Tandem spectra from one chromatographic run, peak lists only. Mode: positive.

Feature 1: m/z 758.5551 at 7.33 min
m/z: 184.075 abundance: 999
m/z: 185.078 abundance: 130
m/z: 547.904 abundance: 84
m/z: 181.218 abundance: 73
m/z: 756.456 abundance: 69
m/z: 215.949 abundance: 63
m/z: 129.987 abundance: 58
m/z: 620.545 abundance: 56
m/z: 620.750 abundance: 54
m/z: 714.363 abundance: 48
m/z: 124.999 abundance: 47
m/z: 125.863 abundance: 41
m/z: 187.084 abundance: 41
m/z: 505.805 abundance: 39
m/z: 577.505 abundance: 39
m/z: 755.529 abundance: 37
m/z: 240.850 abundance: 35
m/z: 187.999 abundance: 33
m/z: 619.545 abundance: 33
m/z: 713.428 abundance: 33
m/z: 304.983 abundance: 32
m/z: 607.370 abundance: 32

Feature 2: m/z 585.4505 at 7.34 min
m/z: 585.453 abundance: 999
m/z: 583.447 abundance: 97
m/z: 582.576 abundance: 94
m/z: 529.397 abundance: 84
m/z: 418.984 abundance: 71
m/z: 567.099 abundance: 64
m/z: 237.178 abundance: 61
m/z: 348.992 abundance: 61
m/z: 394.670 abundance: 59
m/z: 130.105 abundance: 57
m/z: 299.317 abundance: 57
m/z: 239.117 abundance: 56
m/z: 80.949 abundance: 51
m/z: 581.023 abundance: 51
m/z: 573.819 abundance: 49
m/z: 205.012 abundance: 46
m/z: 314.330 abundance: 44
m/z: 95.086 abundance: 41
m/z: 185.898 abundance: 41
m/z: 513.383 abundance: 41
m/z: 297.127 abundance: 39
m/z: 367.148 abundance: 39

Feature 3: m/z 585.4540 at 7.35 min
m/z: 585.455 abundance: 999
m/z: 299.133 abundance: 108
m/z: 82.948 abundance: 72
m/z: 253.105 abundance: 65
m/z: 574.188 abundance: 63
m/z: 211.183 abundance: 57
m/z: 418.949 abundance: 57
m/z: 582.371 abundance: 57
m/z: 285.280 abundance: 55
m/z: 310.307 abundance: 55
m/z: 538.543 abundance: 53
m/z: 567.446 abundance: 53
m/z: 572.091 abundance: 47
m/z: 582.099 abundance: 46
m/z: 372.029 abundance: 44
m/z: 452.729 abundance: 44
m/z: 539.395 abundance: 40
m/z: 283.284 abundance: 38
m/z: 288.860 abundance: 38
m/z: 565.477 abundance: 34
m/z: 313.287 abundance: 32
m/z: 518.984 abundance: 32

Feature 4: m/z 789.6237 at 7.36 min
m/z: 184.074 abundance: 999
m/z: 185.074 abundance: 122
m/z: 789.616 abundance: 72
m/z: 184.891 abundance: 42
m/z: 86.093 abundance: 38
m/z: 342.805 abundance: 37
m/z: 786.516 abundance: 36
m/z: 369.345 abundance: 35
m/z: 186.075 abundance: 34
m/z: 124.085 abundance: 33
m/z: 776.227 abundance: 33
m/z: 178.979 abundance: 32
m/z: 382.850 abundance: 32
m/z: 505.068 abundance: 31
m/z: 645.473 abundance: 31

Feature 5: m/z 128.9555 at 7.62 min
m/z: 128.955 abundance: 999
m/z: 88.956 abundance: 113
m/z: 90.950 abundance: 77
m/z: 120.972 abundance: 51

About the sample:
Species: Homo sapiens
MS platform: maXis
Preparation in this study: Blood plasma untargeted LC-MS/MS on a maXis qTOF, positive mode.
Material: blood plasma
Time: 120 min after dosing
Method: LC-MS/MS positive mode maXis
Clinical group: before antibiotics
Treatment: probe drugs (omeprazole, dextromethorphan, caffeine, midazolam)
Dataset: INN - Drug Metabolism Blood
